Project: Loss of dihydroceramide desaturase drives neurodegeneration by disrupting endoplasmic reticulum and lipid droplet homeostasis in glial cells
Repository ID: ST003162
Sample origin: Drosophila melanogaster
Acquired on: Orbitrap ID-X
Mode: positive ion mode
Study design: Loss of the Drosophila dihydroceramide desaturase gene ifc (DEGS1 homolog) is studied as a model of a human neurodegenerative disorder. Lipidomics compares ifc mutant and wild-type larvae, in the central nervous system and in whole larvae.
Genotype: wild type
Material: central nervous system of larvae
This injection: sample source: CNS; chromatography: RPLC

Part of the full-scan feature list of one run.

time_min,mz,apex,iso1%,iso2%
15.49,885.546,7.6e4,-,-
15.50,864.567,3.0e4,-,-
15.51,686.473,5.1e4,-,-
15.51,1419.088,3.1e4,83,53
15.51,1441.070,2.7e4,-,-
15.51,604.538,2.5e4,-,-
15.53,758.602,9.3e4,-,-
15.53,638.535,5.5e4,35,-
15.53,610.504,5.4e4,-,-
15.53,814.640,4.3e4,61,-
15.53,758.517,2.9e4,59,-
15.53,847.569,2.9e4,46,-
15.55,759.607,4.4e4,-,-
15.56,626.216,1.4e5,50,27
15.56,644.524,3.0e4,-,-
15.56,806.492,9.0e4,50,-
15.56,807.586,7.9e4,64,17
15.56,654.247,2.6e4,-,-
15.56,765.537,2.5e4,-,-
15.57,728.522,1.1e5,51,-
15.57,891.277,1.1e5,75,58
15.57,960.473,4.4e4,42,-
15.58,982.455,2.7e4,-,-
15.58,764.534,1.5e5,-,-
15.58,994.463,4.8e4,-,-
15.59,800.476,2.5e4,-,-
15.60,758.609,1.4e5,-,-
15.60,1132.478,2.8e4,-,-
15.60,888.605,3.7e4,-,-
15.60,973.485,3.0e4,-,-
15.61,923.487,3.5e4,-,-
15.61,787.065,2.6e4,96,-
15.61,253.239,6.9e4,-,-
15.61,1176.442,3.4e4,-,-
15.61,927.499,2.9e4,-,-
15.62,225.207,1.2e5,19,-
15.62,523.601,1.0e5,-,-
15.62,879.524,6.0e4,-,-
15.62,1154.460,3.7e4,58,-
15.62,783.559,3.4e4,-,-
